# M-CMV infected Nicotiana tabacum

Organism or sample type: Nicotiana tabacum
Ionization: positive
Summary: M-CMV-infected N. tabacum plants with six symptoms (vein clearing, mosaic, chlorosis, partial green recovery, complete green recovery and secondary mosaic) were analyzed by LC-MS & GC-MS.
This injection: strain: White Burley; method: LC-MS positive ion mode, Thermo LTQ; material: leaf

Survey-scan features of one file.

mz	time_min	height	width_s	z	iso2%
317.2	3.60	1.9e4	3	-	-
437.2	3.60	1.7e4	2	1	-
298.2	3.60	1.6e4	7	-	-
604.4	3.60	1.4e4	4	-	-
407.9	3.60	1.3e4	1	-	-
452.1	3.60	1.3e4	3	-	-
341.3	3.60	1.3e4	3	-	-
374.4	3.60	1.3e4	2	-	-
520.2	3.60	1.2e4	3	-	-
323.2	3.60	1.2e4	2	-	-
524.4	3.60	1.1e4	3	-	-
349.3	3.60	1.0e4	3	-	-
481.0	3.60	1.0e4	3	-	-
609.2	3.60	1.0e4	4	-	-
347.3	3.60	9.9e3	4	-	-
731.2	3.60	9.9e3	2	-	-
327.3	3.60	9.7e3	1	-	-
515.8	3.60	9.6e3	3	-	-
488.5	3.60	8.4e3	3	-	-
788.4	3.60	8.1e3	4	-	-
402.5	3.60	8.0e3	3	-	-
607.0	3.60	7.8e3	3	-	-
616.2	3.61	3.3e4	3	1	-
331.3	3.61	2.9e4	2	-	-
340.4	3.61	2.3e4	2	-	-
332.3	3.61	2.2e4	3	-	-
178.1	3.61	1.6e4	4	-	-
342.3	3.61	1.5e4	2	-	-
442.4	3.61	1.5e4	3	-	-
516.5	3.61	1.3e4	3	-	-
429.2	3.61	1.2e4	4	-	-
268.3	3.61	1.2e4	4	-	-
539.2	3.61	1.2e4	3	1	-
498.2	3.61	1.1e4	4	1	-
373.2	3.61	9.5e3	2	-	-
409.2	3.61	9.4e3	4	-	-
430.8	3.61	9.3e3	2	-	-
455.4	3.61	8.8e3	4	-	-
440.5	3.61	8.4e3	2	-	-
367.5	3.61	8.3e3	2	-	-
740.5	3.61	7.9e3	2	-	-
936.5	3.61	7.7e3	3	-	-
308.4	3.61	7.7e3	4	-	-
405.2	3.62	2.9e4	3	-	-
615.3	3.62	1.4e4	3	-	-
592.4	3.62	1.1e4	4	-	-
487.5	3.62	1.0e4	2	-	-
332.7	3.62	9.8e3	4	-	-
444.0	3.62	9.8e3	4	-	-
457.9	3.62	7.6e3	2	-	-
174.2	3.62	2.3e4	2	-	-
260.2	3.62	2.2e4	2	-	-
140.0	3.62	2.0e4	3	-	-
286.3	3.62	1.8e4	8	-	-
297.1	3.62	1.3e4	1	-	-
482.3	3.62	8.2e3	4	-	-
357.4	3.63	2.6e4	2	-	-
700.2	3.64	3.4e4	3	1	13
722.5	3.64	7.9e3	2	-	-
343.3	3.65	1.4e4	3	-	-
460.5	3.65	9.6e3	5	-	-
327.3	3.66	2.7e4	2	-	-
306.3	3.66	2.7e4	4	-	-
299.2	3.66	1.8e4	2	-	-
300.3	3.66	1.4e4	3	-	-
175.1	3.67	1.1e4	30	-	-
459.5	3.67	1.0e4	7	-	-
124.0	3.67	3.9e4	60	-	-
325.3	3.67	1.7e4	2	-	-
519.0	3.67	1.4e4	3	1	-
750.2	3.67	9.9e3	2	-	-
839.5	3.67	9.5e3	3	1	-
333.2	3.67	9.5e3	3	-	-
290.2	3.67	9.2e3	6	-	-
356.3	3.67	8.6e3	3	-	-
243.2	3.67	8.2e3	10	-	-
485.4	3.68	2.4e4	2	1	-
208.1	3.68	1.9e4	3	-	-
334.2	3.68	1.3e4	4	-	-
411.4	3.68	9.4e3	2	-	-
461.5	3.68	8.0e3	5	-	-
335.3	3.68	7.5e3	2	-	-
463.2	3.68	7.5e3	4	-	-
824.4	3.69	1.5e4	2	1	-
845.5	3.69	1.3e4	2	-	-
468.5	3.69	1.2e4	2	-	-
364.3	3.69	1.0e4	5	-	-
579.0	3.69	9.0e3	2	-	-
469.5	3.69	9.0e3	2	-	-
480.3	3.69	7.9e3	2	-	-
379.3	3.70	2.7e4	2	-	-
388.2	3.70	2.2e4	2	1	-
378.2	3.70	1.6e4	2	-	-
434.1	3.70	1.4e4	3	1	-
155.1	3.70	1.2e4	60	-	-
158.1	3.70	1.2e4	31	-	-
377.4	3.70	1.1e4	3	-	-
257.2	3.70	9.8e3	8	-	-
395.3	3.70	8.9e3	13	-	-
686.3	3.70	3.0e4	2	1	21
162.1	3.70	1.9e4	7	-	-
127.1	3.70	1.8e4	92	-	-
439.5	3.70	1.2e4	2	-	-
145.1	3.71	2.6e4	4	-	-
92.1	3.71	9.6e3	8	-	-
121.0	3.72	7.6e3	59	-	-
148.1	3.73	1.5e4	60	-	-
350.4	3.73	1.0e4	3	-	-
472.7	3.73	8.1e3	4	-	-
100.0	3.73	9.4e3	33	-	-
365.3	3.74	1.2e4	3	-	-
326.3	3.74	8.1e3	5	-	-
103.1	3.75	1.7e4	84	-	-
360.2	3.75	1.1e4	5	-	-
545.4	3.75	1.1e4	3	-	-
289.3	3.75	9.6e3	5	-	-
544.4	3.75	9.2e3	2	-	-
546.4	3.75	7.5e3	2	1	-
176.1	3.75	1.5e4	4	-	-
400.9	3.75	1.4e4	3	-	-
295.3	3.75	1.3e4	14	-	-
285.4	3.76	1.9e4	3	-	-
348.3	3.76	9.8e3	4	-	-
388.0	3.76	8.0e3	3	-	-
401.6	3.77	2.7e4	2	-	-
271.3	3.77	1.4e4	16	-	-
240.2	3.77	1.2e4	11	-	-
838.6	3.77	1.2e4	3	-	-
242.2	3.77	1.0e4	5	-	-
247.2	3.77	9.7e3	3	-	-
384.3	3.77	7.6e3	10	-	-
840.3	3.78	2.4e4	1	1	-
294.2	3.78	2.3e4	3	-	-
270.2	3.78	1.3e4	3	-	-
373.3	3.78	9.7e3	2	-	-
272.2	3.78	9.5e3	6	-	-
861.6	3.78	8.7e3	3	-	-
492.4	3.78	3.4e4	2	-	-
493.4	3.78	2.3e4	2	1	23
839.5	3.78	2.1e4	3	-	-
296.0	3.78	1.9e4	6	-	-
345.3	3.78	1.6e4	2	-	-
297.2	3.78	9.7e3	8	-	-
346.3	3.78	9.3e3	3	-	-
141.1	3.78	9.0e3	33	-	-
474.5	3.78	8.1e3	2	-	-
363.3	3.78	7.5e3	7	-	-
236.1	3.79	3.2e4	2	-	-
362.3	3.79	1.1e4	3	-	-
156.1	3.79	7.6e3	34	-	-
457.4	3.80	1.1e4	3	-	-
225.1	3.81	3.3e4	3	-	-
315.5	3.81	2.2e4	3	-	-
104.0	3.81	1.7e4	83	-	-
578.7	3.81	7.6e3	4	-	-
489.4	3.81	1.1e4	2	-	-
620.2	3.81	8.1e3	1	-	-
424.0	3.82	8.0e3	2	-	-
300.1	3.83	2.6e4	2	-	-
423.4	3.83	1.9e4	3	1	-
313.1	3.83	1.5e4	4	-	-
283.2	3.83	1.2e4	3	-	-
534.2	3.83	1.0e4	4	-	-
312.3	3.83	8.5e3	4	-	-
107.0	3.84	1.4e4	21	-	-
298.2	3.84	8.1e3	4	-	-
393.3	3.84	1.0e4	7	-	-
518.8	3.84	7.7e3	7	-	-
86.3	3.85	1.6e4	15	-	-
241.2	3.85	1.4e4	4	-	-
263.2	3.85	1.3e4	3	-	-
345.3	3.85	1.2e4	2	-	-
346.3	3.85	1.1e4	2	-	-
251.2	3.85	1.1e4	4	-	-
273.1	3.85	1.0e4	3	-	-
378.1	3.86	3.3e4	2	-	-
258.1	3.86	2.4e4	3	-	-
377.2	3.86	2.3e4	2	-	-
376.2	3.86	2.2e4	2	-	-
361.4	3.86	2.0e4	2	-	-
360.3	3.86	1.8e4	2	-	-
383.4	3.86	1.7e4	2	-	-
379.2	3.86	1.4e4	2	-	-
359.3	3.86	1.1e4	3	-	-
382.4	3.86	1.1e4	3	-	-
503.8	3.86	8.7e3	3	-	-
253.3	3.86	8.6e3	7	-	-
319.2	3.87	2.8e4	2	-	-
259.1	3.87	2.2e4	2	-	-
388.3	3.87	1.1e4	3	-	-
341.3	3.87	8.7e3	3	-	-
389.4	3.87	3.4e4	2	-	-
390.5	3.87	2.8e4	2	-	-
520.3	3.87	1.0e4	3	1	-
445.5	3.88	2.3e4	2	1	26
397.4	3.88	2.1e4	2	-	-
375.3	3.88	1.0e4	3	-	-
398.4	3.88	9.9e3	2	-	-
366.3	3.88	8.2e3	9	-	-
821.2	3.89	3.5e4	2	1	-
843.5	3.89	1.3e4	3	1	-
396.4	3.89	7.5e3	5	-	-
92.2	3.90	1.9e4	5	-	-
823.2	3.90	1.9e4	1	-	-
295.8	3.90	1.3e4	2	-	-
395.4	3.91	2.5e4	2	-	-
475.3	3.91	1.7e4	3	-	-
373.2	3.91	1.6e4	3	-	-
473.5	3.91	1.2e4	3	-	-
501.3	3.91	9.7e3	2	-	-
477.4	3.92	4.2e4	3	-	-
193.2	3.92	2.8e4	2	-	-
478.5	3.92	2.2e4	2	-	-
441.3	3.92	7.5e3	6	-	-
216.2	3.92	2.0e4	7	-	-
467.6	3.92	2.0e4	2	-	-
86.2	3.92	1.5e4	3	-	-
319.2	3.94	2.9e4	2	-	-
362.2	3.94	2.1e4	2	-	-
363.2	3.94	1.9e4	2	-	-
338.3	3.94	1.8e4	2	-	-
341.4	3.94	1.0e4	4	-	-
463.4	3.94	7.9e3	4	-	-
442.3	3.95	1.7e4	4	1	-
213.1	3.95	1.6e4	14	-	-
314.2	3.95	8.4e3	6	-	-
339.3	3.95	7.8e3	3	-	-
442.5	3.95	1.2e4	2	1	-
351.2	3.95	8.8e3	3	-	-
350.4	3.95	7.8e3	3	-	-
211.2	3.96	3.8e4	3	-	-
355.3	3.96	2.7e4	2	-	-
189.1	3.96	2.0e4	3	-	-
356.3	3.96	1.9e4	2	-	-
333.3	3.96	1.9e4	2	-	-
357.3	3.96	1.2e4	3	-	-
294.2	3.96	1.2e4	2	-	-
311.2	3.96	1.0e4	4	-	-
367.4	3.96	8.3e3	4	-	-
334.2	3.96	8.3e3	4	-	-
238.2	3.97	2.8e4	2	-	-
446.4	3.98	1.4e4	3	1	-
489.5	3.98	1.2e4	2	1	-
120.0	3.98	7.8e3	5	-	-
525.5	3.98	7.6e3	3	-	-
291.3	3.98	7.5e3	2	-	-
326.3	3.98	3.1e4	2	-	-
218.1	3.98	3.1e4	2	-	-
146.1	3.98	1.3e4	33	-	-
327.3	3.98	1.2e4	3	-	-
390.5	3.98	1.1e4	7	-	-
629.1	3.98	9.7e3	3	-	-
519.2	3.98	9.5e3	7	-	-
606.2	3.98	9.0e3	2	-	-
495.9	3.98	8.6e3	4	-	-
320.1	3.99	4.3e4	2	-	-
321.2	3.99	1.8e4	3	-	-
603.1	4.00	3.8e4	2	1	-
624.3	4.00	2.9e4	2	-	-
323.4	4.00	2.6e4	3	-	-
318.3	4.00	2.6e4	2	-	-
602.2	4.00	2.0e4	3	-	-
392.2	4.00	1.8e4	6	-	-
457.3	4.00	1.7e4	3	-	-
317.5	4.00	1.4e4	2	-	-
401.3	4.00	1.3e4	2	-	-
404.2	4.00	9.7e3	3	-	-
386.4	4.00	8.1e3	3	-	-
430.4	4.00	7.9e3	7	-	-
290.1	4.01	1.2e4	3	-	-
299.2	4.01	1.1e4	3	-	-
264.2	4.01	1.1e4	2	-	-
389.4	4.01	1.0e4	3	-	-
292.3	4.01	9.7e3	7	-	-
80.2	4.01	8.7e3	7	-	-
452.2	4.01	7.5e3	12	-	-
296.1	4.01	1.2e4	11	-	-
511.6	4.01	1.1e4	2	-	-
454.4	4.01	8.9e3	5	-	-
221.3	4.02	1.9e4	4	-	-
414.5	4.02	9.0e3	5	-	-
381.4	4.02	8.4e3	2	-	-
463.0	4.02	8.0e3	5	-	-
839.9	4.02	8.0e3	3	-	-
700.4	4.02	7.9e3	2	1	-
461.7	4.02	7.5e3	8	-	-
224.2	4.03	3.5e4	3	-	-
247.1	4.03	2.3e4	2	-	-
223.1	4.03	1.6e4	23	-	-
282.2	4.03	1.5e4	2	-	-
248.2	4.03	7.9e3	4	-	-
882.6	4.03	7.5e3	3	-	-
225.1	4.03	3.1e4	3	-	-
246.1	4.03	2.6e4	3	-	-
449.4	4.03	9.7e3	6	-	-
473.1	4.03	8.0e3	5	-	-
308.2	4.04	1.4e4	3	-	-
245.2	4.04	8.3e3	10	-	-
230.2	4.05	1.2e4	4	-	-
231.3	4.05	1.1e4	9	-	-
458.5	4.05	8.2e3	2	-	-
524.4	4.05	7.6e3	14	-	-
481.4	4.06	3.4e4	2	1	-
368.3	4.06	1.0e4	6	-	-
476.1	4.06	8.5e3	5	-	-
845.5	4.06	2.7e4	3	1	19
329.3	4.06	8.7e3	13	-	-
340.3	4.07	3.2e4	2	-	-
534.1	4.07	9.2e3	4	1	-
307.3	4.07	7.7e3	6	-	-
404.4	4.08	1.0e4	6	-	-
294.3	4.09	2.0e4	2	-	-
610.2	4.09	9.4e3	9	-	-
508.3	4.09	8.6e3	3	-	-
365.4	4.11	7.5e3	4	-	-
244.1	4.12	2.5e4	2	-	-
268.1	4.12	1.9e4	2	-	-
837.6	4.12	1.8e4	3	1	-
249.2	4.12	1.5e4	2	-	-
269.1	4.12	1.5e4	2	-	-
536.3	4.12	1.2e4	8	-	-
359.3	4.12	1.2e4	5	-	-
243.3	4.12	1.0e4	5	-	-
354.3	4.12	9.3e3	2	-	-
874.2	4.12	8.4e3	2	-	-
454.3	4.12	7.5e3	7	-	-
101.0	4.12	1.6e4	46	-	-
189.1	4.12	1.4e4	8	-	-
299.3	4.12	1.0e4	2	-	-
267.3	4.12	9.7e3	4	-	-
839.4	4.12	9.5e3	3	1	-
273.1	4.12	8.0e3	3	-	-
298.3	4.13	1.4e4	2	-	-
525.4	4.14	8.7e3	2	-	-
374.4	4.15	1.7e4	2	-	-
111.1	4.15	7.6e3	28	-	-
593.1	4.15	4.1e4	2	1	12
590.1	4.16	8.8e3	2	-	-
209.2	4.18	3.7e4	3	-	-
553.5	4.18	1.3e4	2	1	-
531.2	4.18	1.2e4	3	-	-
241.3	4.18	3.8e4	2	-	-
389.4	4.18	3.0e4	2	-	-
294.1	4.18	2.7e4	2	-	-
390.5	4.18	1.9e4	4	-	-
462.8	4.18	1.5e4	3	-	-
411.4	4.18	1.5e4	3	-	-
242.2	4.18	1.3e4	3	-	-
547.4	4.18	1.2e4	3	-	-
299.3	4.18	1.1e4	4	-	-
969.3	4.18	1.0e4	2	-	-
440.5	4.18	9.5e3	2	-	-
293.5	4.18	8.7e3	4	-	-
412.4	4.19	2.0e4	2	-	-
483.0	4.19	1.6e4	3	-	-
353.3	4.19	1.4e4	2	-	-
413.4	4.19	1.4e4	3	-	-
805.3	4.19	1.4e4	3	1	-
606.3	4.19	1.0e4	2	1	-
805.6	4.20	1.1e4	3	1	-
329.2	4.20	1.0e4	2	-	-
611.4	4.20	9.5e3	2	1	-
484.1	4.20	8.9e3	4	-	-
410.4	4.20	7.4e3	5	-	-
496.5	4.21	1.4e4	2	-	-
363.2	4.21	1.2e4	2	-	-
402.3	4.21	8.9e3	3	-	-
277.2	4.21	7.5e3	10	-	-
207.2	4.21	2.3e4	3	-	-
407.3	4.21	1.9e4	2	1	-
303.4	4.21	1.8e4	3	-	-
347.2	4.21	1.8e4	2	-	-
837.2	4.21	8.5e3	3	-	-
432.7	4.21	7.6e3	4	-	-
254.2	4.22	1.8e4	4	-	-
226.2	4.22	1.8e4	3	-	-
240.2	4.22	1.4e4	5	-	-
432.4	4.22	1.1e4	3	-	-
218.1	4.23	2.4e4	3	-	-
193.3	4.23	2.2e4	3	-	-
328.3	4.23	1.1e4	3	-	-
523.4	4.23	1.6e4	2	1	-
446.4	4.23	1.5e4	2	-	-
390.3	4.24	4.3e4	2	-	-
250.2	4.24	2.2e4	2	-	-
522.4	4.24	2.1e4	3	-	-
395.3	4.24	1.9e4	2	-	-
255.3	4.24	1.3e4	4	-	-
327.3	4.24	1.2e4	4	-	-
396.3	4.24	1.1e4	4	-	-
495.1	4.24	7.5e3	4	-	-
362.2	4.26	1.5e4	8	-	-
310.2	4.26	1.1e4	5	-	-
388.3	4.26	8.8e3	23	-	-
238.1	4.26	2.6e4	2	-	-
549.2	4.26	1.8e4	2	-	-
260.1	4.26	1.2e4	3	-	-
550.2	4.26	1.1e4	3	1	-
554.5	4.26	8.9e3	2	-	-
462.1	4.26	8.1e3	20	-	-
